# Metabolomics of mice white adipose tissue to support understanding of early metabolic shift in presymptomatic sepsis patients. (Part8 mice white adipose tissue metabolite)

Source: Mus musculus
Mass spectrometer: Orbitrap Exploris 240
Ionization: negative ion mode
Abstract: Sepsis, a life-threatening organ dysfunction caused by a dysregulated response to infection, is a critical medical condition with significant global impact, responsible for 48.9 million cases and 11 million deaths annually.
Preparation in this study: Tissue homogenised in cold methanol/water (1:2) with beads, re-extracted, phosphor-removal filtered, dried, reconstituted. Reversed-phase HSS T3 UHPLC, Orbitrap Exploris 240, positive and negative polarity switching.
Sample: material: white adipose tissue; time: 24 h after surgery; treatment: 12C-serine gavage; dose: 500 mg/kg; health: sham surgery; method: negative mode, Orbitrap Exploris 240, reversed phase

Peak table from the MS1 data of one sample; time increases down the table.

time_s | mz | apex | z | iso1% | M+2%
40 | 126.874 | 3.5e4 | - | - | -
40 | 141.912 | 5.1e4 | - | - | -
40 | 255.822 | 4.9e4 | - | - | -
40 | 177.845 | 3.8e4 | - | - | -
41 | 133.907 | 1.2e5 | - | - | -
41 | 179.842 | 3.3e4 | - | - | -
41 | 150.876 | 3.0e4 | - | - | -
42 | 203.844 | 3.6e4 | - | - | -
42 | 224.921 | 3.3e4 | - | - | -
44 | 123.878 | 1.2e5 | - | - | -
44 | 133.907 | 1.1e5 | - | - | -
44 | 91.912 | 1.0e5 | - | - | -
44 | 148.879 | 8.0e4 | - | - | -
44 | 352.853 | 7.0e4 | - | - | -
44 | 165.844 | 6.9e4 | - | - | -
44 | 257.819 | 4.7e4 | - | - | -
44 | 230.843 | 4.0e4 | - | - | -
44 | 173.876 | 3.2e4 | - | - | -
44 | 285.853 | 2.8e4 | - | - | -
45 | 242.887 | 6.9e4 | - | - | -
45 | 195.811 | 6.7e4 | - | - | -
45 | 199.805 | 3.7e4 | - | - | -
45 | 216.872 | 3.7e4 | - | - | -
46 | 265.851 | 4.7e4 | - | - | -
46 | 104.929 | 4.0e4 | - | - | -
46 | 190.888 | 3.1e4 | - | - | -
47 | 226.901 | 8.7e4 | - | - | -
48 | 221.842 | 1.1e5 | - | - | -
49 | 148.919 | 5.8e4 | - | - | -
49 | 464.796 | 3.5e4 | - | - | -
51 | 133.907 | 1.2e5 | - | - | -
51 | 213.873 | 1.2e5 | - | - | -
51 | 238.875 | 1.2e5 | - | - | -
51 | 293.885 | 7.1e4 | - | - | -
51 | 309.856 | 4.6e4 | - | - | -
51 | 295.882 | 3.2e4 | - | - | -
51 | 173.926 | 1.2e5 | - | - | -
51 | 144.923 | 1.2e5 | - | - | -
51 | 143.884 | 1.1e5 | - | - | -
51 | 119.908 | 8.8e4 | - | - | -
51 | 85.947 | 8.1e4 | - | - | -
51 | 228.846 | 6.1e4 | - | - | -
51 | 210.879 | 5.7e4 | - | - | -
51 | 171.879 | 4.9e4 | - | - | -
51 | 240.872 | 4.5e4 | - | - | -
51 | 101.934 | 4.1e4 | - | - | -
51 | 99.926 | 3.3e4 | - | - | -
51 | 163.897 | 3.3e4 | - | - | -
51 | 115.921 | 3.2e4 | - | - | -
51 | 130.937 | 3.1e4 | - | - | -
54 | 158.893 | 3.5e4 | - | - | -
56 | 159.894 | 4.6e4 | - | - | -
56 | 500.785 | 4.1e4 | - | - | -
57 | 217.871 | 3.0e4 | - | - | -
57 | 265.890 | 7.8e4 | - | - | -
57 | 275.919 | 6.5e4 | - | - | -
57 | 303.913 | 6.5e4 | - | - | -
57 | 75.009 | 3.0e4 | - | - | -
59 | 283.856 | 5.1e4 | - | - | -
59 | 455.786 | 3.8e4 | - | - | -
59 | 246.965 | 4.9e4 | - | - | -
59 | 267.848 | 3.2e4 | - | - | -
60 | 248.904 | 1.1e5 | - | - | -
60 | 169.907 | 7.9e4 | - | - | -
60 | 205.936 | 6.1e4 | - | - | -
60 | 117.936 | 4.8e4 | - | - | -
60 | 195.907 | 4.8e4 | - | - | -
60 | 151.897 | 4.7e4 | - | - | -
60 | 334.793 | 3.0e4 | - | - | -
60 | 208.977 | 3.0e4 | - | - | -
61 | 418.894 | 1.4e5 | - | - | -
61 | 365.884 | 9.3e4 | - | - | -
61 | 272.959 | 9.1e4 | - | - | -
61 | 220.909 | 7.6e4 | - | - | -
61 | 580.803 | 7.6e4 | - | - | -
61 | 328.894 | 6.8e4 | - | - | -
61 | 548.852 | 6.3e4 | - | - | -
61 | 103.920 | 6.0e4 | - | - | -
61 | 694.788 | 5.3e4 | - | - | -
61 | 291.883 | 4.6e4 | - | - | -
61 | 342.825 | 4.5e4 | - | - | -
61 | 118.966 | 4.3e4 | - | - | -
61 | 421.842 | 3.9e4 | - | - | -
61 | 308.907 | 3.8e4 | - | - | -
61 | 130.967 | 3.8e4 | - | - | -
61 | 332.796 | 3.7e4 | - | - | -
61 | 306.908 | 3.7e4 | - | - | -
61 | 159.860 | 3.3e4 | - | - | -
61 | 502.859 | 3.2e4 | - | - | -
61 | 150.954 | 2.8e4 | - | - | -
62 | 136.872 | 1.4e5 | - | - | -
62 | 134.875 | 1.0e5 | - | - | -
62 | 98.907 | 9.5e4 | - | - | -
62 | 178.865 | 7.4e4 | - | - | -
62 | 114.989 | 6.8e4 | - | - | -
62 | 294.880 | 6.8e4 | - | - | -
62 | 180.862 | 6.5e4 | - | - | -
62 | 310.857 | 5.0e4 | - | - | -
62 | 138.869 | 4.9e4 | - | - | -
62 | 92.920 | 4.5e4 | - | - | -
62 | 276.896 | 4.0e4 | - | - | -
62 | 697.731 | 3.8e4 | - | - | -
62 | 140.868 | 3.0e4 | - | - | -
62 | 336.822 | 2.8e4 | - | - | -
62 | 144.904 | 2.7e4 | - | - | -
62 | 168.836 | 1.2e5 | - | - | -
62 | 172.830 | 1.1e5 | - | - | -
62 | 466.817 | 7.7e4 | - | - | -
62 | 468.818 | 2.8e4 | - | - | -
64 | 203.906 | 6.2e4 | - | - | -
64 | 248.887 | 3.9e4 | - | - | -
65 | 258.916 | 1.2e5 | - | - | -
65 | 242.944 | 8.2e4 | - | - | -
65 | 100.905 | 4.5e4 | - | - | -
65 | 102.902 | 2.7e4 | - | - | -
65 | 192.929 | 6.0e4 | - | - | -
65 | 194.924 | 2.9e4 | - | - | -
67 | 273.038 | 7.6e4 | - | - | -
68 | 201.071 | 1.2e5 | - | - | -
68 | 199.820 | 1.1e5 | - | - | -
68 | 157.863 | 1.0e5 | - | - | -
68 | 159.860 | 5.7e4 | - | - | -
69 | 162.850 | 9.2e4 | - | - | -
69 | 203.074 | 7.5e4 | - | - | -
69 | 193.821 | 6.5e4 | - | - | -
70 | 206.840 | 1.2e5 | - | - | -
71 | 159.854 | 1.3e5 | - | - | -
71 | 96.960 | 1.2e5 | - | - | -
71 | 167.841 | 1.0e5 | - | - | -
71 | 213.873 | 1.3e5 | - | - | -
71 | 228.846 | 1.2e5 | - | - | -
71 | 143.884 | 1.2e5 | - | - | -
71 | 273.827 | 1.1e5 | - | - | -
71 | 234.856 | 9.9e4 | - | - | -
71 | 230.843 | 9.7e4 | - | - | -
71 | 145.881 | 9.2e4 | - | - | -
71 | 275.824 | 8.5e4 | - | - | -
71 | 171.878 | 7.0e4 | - | - | -
71 | 220.845 | 3.3e4 | - | - | -
72 | 226.824 | 1.3e5 | - | - | -
72 | 185.866 | 1.1e5 | - | - | -
72 | 186.898 | 9.7e4 | - | - | -
72 | 267.848 | 8.3e4 | - | - | -
72 | 242.887 | 6.8e4 | - | - | -
72 | 122.894 | 6.7e4 | - | - | -
72 | 118.051 | 6.3e4 | - | - | -
72 | 258.819 | 3.5e4 | - | - | -
72 | 100.953 | 2.8e4 | - | - | -
73 | 197.890 | 8.7e4 | - | - | -
73 | 173.104 | 6.4e4 | - | - | -
73 | 159.879 | 5.7e4 | - | - | -
73 | 138.860 | 5.0e4 | - | - | -
73 | 256.822 | 4.1e4 | - | - | -
73 | 347.928 | 1.3e5 | - | - | -
73 | 231.879 | 1.1e5 | - | - | -
73 | 339.838 | 1.1e5 | - | - | -
73 | 223.849 | 1.1e5 | - | - | -
73 | 221.852 | 1.0e5 | - | - | -
73 | 185.845 | 9.5e4 | - | - | -
73 | 168.836 | 9.4e4 | - | - | -
73 | 323.979 | 8.8e4 | - | - | -
73 | 265.851 | 8.5e4 | - | - | -
73 | 217.030 | 7.8e4 | - | - | -
73 | 184.878 | 7.0e4 | - | - | -
73 | 263.853 | 6.2e4 | - | - | -
73 | 367.891 | 6.1e4 | - | - | -
73 | 349.925 | 6.0e4 | - | - | -
73 | 235.942 | 5.8e4 | - | - | -
73 | 251.002 | 5.4e4 | - | - | -
73 | 150.071 | 3.1e4 | - | - | -
73 | 194.990 | 2.8e4 | - | - | -
74 | 306.969 | 1.3e5 | - | - | -
74 | 229.882 | 1.2e5 | - | - | -
74 | 105.017 | 1.0e5 | - | - | -
74 | 329.918 | 9.3e4 | - | - | -
74 | 269.941 | 7.1e4 | - | - | -
74 | 222.985 | 7.0e4 | - | - | -
74 | 195.904 | 6.6e4 | - | - | -
74 | 176.979 | 6.6e4 | - | - | -
74 | 315.947 | 6.0e4 | - | - | -
74 | 228.886 | 5.7e4 | - | - | -
74 | 119.035 | 5.2e4 | - | - | -
74 | 230.883 | 5.1e4 | - | - | -
74 | 245.971 | 4.8e4 | - | - | -
74 | 331.914 | 4.6e4 | - | - | -
74 | 71.014 | 4.6e4 | - | - | -
74 | 161.045 | 4.3e4 | - | - | -
74 | 220.854 | 4.3e4 | - | - | -
74 | 128.035 | 3.9e4 | - | - | -
74 | 113.024 | 3.8e4 | - | - | -
74 | 183.879 | 3.2e4 | - | - | -
74 | 101.024 | 3.2e4 | - | - | -
74 | 225.846 | 3.0e4 | - | - | -
74 | 222.852 | 2.8e4 | - | - | -
75 | 264.767 | 1.4e5 | - | - | -
75 | 356.703 | 1.2e5 | - | - | -
75 | 523.770 | 1.0e5 | - | - | -
75 | 250.782 | 1.0e5 | - | - | -
75 | 496.755 | 9.4e4 | - | - | -
75 | 586.689 | 9.3e4 | - | - | -
75 | 275.784 | 9.3e4 | - | - | -
75 | 347.758 | 8.5e4 | - | - | -
75 | 281.794 | 7.0e4 | - | - | -
75 | 266.764 | 4.4e4 | - | - | -
75 | 277.811 | 4.3e4 | - | - | -
75 | 326.927 | 4.2e4 | - | - | -
75 | 495.755 | 3.9e4 | - | - | -
75 | 494.753 | 3.0e4 | - | - | -
75 | 277.781 | 2.8e4 | - | - | -
75 | 190.842 | 2.8e4 | - | - | -
75 | 330.794 | 2.7e4 | - | - | -
75 | 264.804 | 9.2e4 | - | - | -
75 | 354.742 | 6.5e4 | - | - | -
75 | 277.973 | 6.1e4 | - | - | -
75 | 349.755 | 5.9e4 | - | - | -
75 | 391.708 | 5.3e4 | - | - | -
75 | 269.781 | 5.3e4 | - | - | -
75 | 271.777 | 4.1e4 | - | - | -
75 | 301.770 | 3.7e4 | - | - | -
75 | 295.780 | 3.0e4 | - | - | -
76 | 279.809 | 1.2e5 | - | - | -
76 | 182.897 | 9.3e4 | - | - | -
76 | 309.801 | 6.4e4 | - | - | -
76 | 272.835 | 5.2e4 | - | - | -
76 | 281.806 | 5.2e4 | - | - | -
76 | 317.833 | 3.5e4 | - | - | -
76 | 311.781 | 3.2e4 | - | - | -
77 | 174.865 | 4.7e4 | - | - | -
78 | 133.907 | 7.7e4 | - | - | -
78 | 316.801 | 3.7e4 | - | - | -
79 | 239.115 | 7.8e4 | - | - | -
79 | 210.879 | 3.8e4 | - | - | -
80 | 273.910 | 8.8e4 | - | - | -
80 | 238.875 | 7.6e4 | - | - | -
80 | 275.908 | 6.7e4 | - | - | -
80 | 265.890 | 5.2e4 | - | - | -
80 | 171.879 | 4.6e4 | - | - | -
80 | 213.873 | 1.3e5 | - | - | -
80 | 148.879 | 6.1e4 | - | - | -
80 | 293.885 | 4.8e4 | - | - | -
80 | 240.872 | 3.4e4 | - | - | -
80 | 191.867 | 3.3e4 | - | - | -
81 | 185.022 | 9.1e4 | - | - | -
81 | 283.856 | 4.6e4 | - | - | -
81 | 220.909 | 3.1e4 | - | - | -
81 | 309.887 | 2.9e4 | - | - | -
82 | 100.934 | 1.4e5 | - | - | -
82 | 213.910 | 9.6e4 | - | - | -
82 | 172.830 | 7.8e4 | - | - | -
82 | 110.976 | 5.3e4 | - | - | -
82 | 227.931 | 5.3e4 | - | - | -
82 | 471.789 | 3.7e4 | - | - | -
82 | 174.829 | 3.6e4 | - | - | -
82 | 526.816 | 2.8e4 | - | - | -
83 | 235.962 | 8.7e4 | - | - | -
83 | 159.869 | 8.7e4 | - | - | -
83 | 335.888 | 6.4e4 | - | - | -
83 | 98.907 | 6.2e4 | - | - | -
83 | 188.941 | 5.9e4 | - | - | -
83 | 481.818 | 5.8e4 | - | - | -
83 | 229.937 | 4.2e4 | - | - | -
83 | 341.835 | 4.0e4 | - | - | -
83 | 308.864 | 3.9e4 | - | - | -
83 | 466.793 | 3.7e4 | - | - | -
83 | 300.040 | 2.8e4 | - | - | -
84 | 138.907 | 1.1e5 | - | - | -
84 | 339.838 | 1.0e5 | - | - | -
84 | 349.868 | 1.0e5 | - | - | -
84 | 189.858 | 9.8e4 | - | - | -
84 | 92.920 | 7.7e4 | - | - | -
84 | 326.830 | 7.5e4 | - | - | -
84 | 315.085 | 7.1e4 | - | - | -
84 | 197.890 | 6.0e4 | - | - | -
84 | 210.884 | 5.7e4 | - | - | -
84 | 210.950 | 5.0e4 | - | - | -
84 | 360.082 | 4.8e4 | - | - | -
84 | 161.004 | 4.6e4 | - | - | -
84 | 174.865 | 4.4e4 | - | - | -
84 | 246.955 | 4.3e4 | - | - | -
84 | 149.887 | 4.2e4 | - | - | -
84 | 130.875 | 4.1e4 | - | - | -
84 | 212.882 | 4.0e4 | - | - | -
84 | 207.009 | 3.9e4 | - | - | -
84 | 185.947 | 3.5e4 | - | - | -
84 | 207.918 | 2.7e4 | - | - | -
84 | 461.015 | 2.7e4 | - | - | -
84 | 180.879 | 2.7e4 | - | - | -
84 | 256.955 | 1.2e5 | - | - | -
84 | 206.103 | 8.0e4 | - | - | -
84 | 238.858 | 6.9e4 | - | - | -
84 | 138.860 | 6.3e4 | - | - | -
84 | 248.887 | 5.3e4 | - | - | -
84 | 146.082 | 4.8e4 | - | - | -
84 | 228.960 | 4.5e4 | - | - | -
84 | 240.855 | 4.0e4 | - | - | -
84 | 163.929 | 3.9e4 | - | - | -
84 | 258.916 | 3.9e4 | - | - | -
84 | 152.978 | 3.3e4 | - | - | -
85 | 344.866 | 1.0e5 | - | - | -
85 | 185.845 | 6.9e4 | - | - | -
85 | 150.983 | 2.9e4 | - | - | -
86 | 334.838 | 6.4e4 | 1 | 18 | 47
86 | 237.924 | 6.1e4 | - | - | -
86 | 193.877 | 4.9e4 | - | - | -
86 | 254.976 | 4.4e4 | - | - | -
86 | 229.892 | 3.8e4 | - | - | -
86 | 232.764 | 3.8e4 | - | - | -
86 | 234.761 | 3.4e4 | - | - | -
86 | 343.995 | 8.6e4 | 1 | 14 | -
88 | 465.974 | 7.8e4 | - | - | -
88 | 387.114 | 7.5e4 | - | - | -
88 | 341.109 | 7.1e4 | - | - | -
88 | 467.971 | 4.8e4 | - | - | -
88 | 476.003 | 4.5e4 | - | - | -
88 | 486.032 | 4.1e4 | - | - | -
88 | 455.102 | 3.3e4 | - | - | -
88 | 377.086 | 2.7e4 | - | - | -
88 | 160.062 | 3.3e4 | - | - | -
88 | 440.026 | 2.9e4 | - | - | -
91 | 565.048 | 5.3e4 | - | - | -
92 | 148.879 | 1.2e5 | - | - | -
92 | 213.873 | 1.1e5 | - | - | -
92 | 228.846 | 1.0e5 | - | - | -
92 | 210.879 | 7.4e4 | - | - | -
92 | 230.843 | 7.0e4 | - | - | -
92 | 240.872 | 5.6e4 | - | - | -
92 | 150.876 | 4.8e4 | - | - | -
92 | 177.845 | 3.6e4 | - | - | -
92 | 203.844 | 3.5e4 | - | - | -
92 | 212.876 | 3.0e4 | - | - | -
93 | 293.885 | 1.1e5 | - | - | -
93 | 119.908 | 1.1e5 | - | - | -
93 | 303.913 | 1.0e5 | - | - | -
93 | 85.947 | 1.0e5 | - | - | -
93 | 287.926 | 9.6e4 | - | - | -
93 | 252.916 | 8.9e4 | - | - | -
93 | 220.909 | 8.1e4 | - | - | -
93 | 275.919 | 7.4e4 | - | - | -
93 | 463.794 | 7.4e4 | 1 | 29 | -
93 | 297.955 | 7.3e4 | - | - | -
93 | 242.888 | 6.8e4 | - | - | -
93 | 155.910 | 6.5e4 | - | - | -
93 | 157.863 | 6.2e4 | - | - | -
93 | 158.908 | 6.2e4 | - | - | -
93 | 289.923 | 5.6e4 | - | - | -
93 | 307.984 | 5.6e4 | - | - | -
93 | 163.897 | 4.6e4 | - | - | -
93 | 295.882 | 4.4e4 | - | - | -
93 | 101.934 | 4.4e4 | - | - | -
93 | 130.937 | 3.8e4 | - | - | -
93 | 117.936 | 3.7e4 | - | - | -
93 | 161.926 | 3.1e4 | - | - | -
93 | 154.946 | 1.2e5 | - | - | -
93 | 130.062 | 1.0e5 | - | - | -
93 | 160.893 | 9.6e4 | - | - | -
93 | 91.912 | 9.2e4 | - | - | -
93 | 196.941 | 9.1e4 | - | - | -
93 | 159.894 | 8.8e4 | - | - | -
93 | 315.864 | 8.6e4 | - | - | -
93 | 156.895 | 8.3e4 | - | - | -
93 | 197.940 | 7.9e4 | - | - | -
93 | 352.853 | 6.9e4 | 1 | 19 | -
93 | 461.795 | 6.8e4 | - | - | -
93 | 190.888 | 6.3e4 | - | - | -
93 | 164.895 | 6.2e4 | - | - | -
93 | 158.893 | 5.8e4 | - | - | -
93 | 205.936 | 5.8e4 | - | - | -
93 | 498.785 | 5.4e4 | - | - | -
93 | 191.020 | 5.1e4 | - | - | -
93 | 161.894 | 4.9e4 | - | - | -
93 | 200.933 | 4.6e4 | - | - | -
93 | 199.936 | 4.6e4 | - | - | -
93 | 184.890 | 4.3e4 | - | - | -
93 | 187.889 | 4.1e4 | - | - | -
93 | 346.865 | 4.1e4 | - | - | -
93 | 274.985 | 4.0e4 | - | - | -
93 | 87.009 | 3.7e4 | - | - | -
93 | 118.993 | 3.6e4 | - | - | -
93 | 188.888 | 3.6e4 | - | - | -
93 | 93.909 | 3.3e4 | - | - | -
93 | 114.918 | 3.1e4 | - | - | -
93 | 191.936 | 2.9e4 | - | - | -
93 | 168.946 | 2.8e4 | - | - | -
93 | 213.918 | 2.8e4 | - | - | -
93 | 162.934 | 2.7e4 | - | - | -
94 | 289.937 | 1.4e5 | - | - | -
94 | 173.009 | 9.7e4 | - | - | -
94 | 99.009 | 7.7e4 | - | - | -
94 | 228.993 | 6.2e4 | - | - | -
94 | 327.910 | 5.3e4 | - | - | -
94 | 254.015 | 4.9e4 | - | - | -
94 | 212.882 | 4.5e4 | - | - | -
94 | 281.905 | 4.0e4 | - | - | -
94 | 287.002 | 3.0e4 | - | - | -
94 | 203.906 | 2.8e4 | - | - | -
95 | 455.758 | 3.2e4 | - | - | -
96 | 606.075 | 8.4e4 | 1 | 24 | -
96 | 133.014 | 6.7e4 | - | - | -
96 | 166.018 | 2.8e4 | - | - | -
101 | 496.790 | 4.8e4 | - | - | -
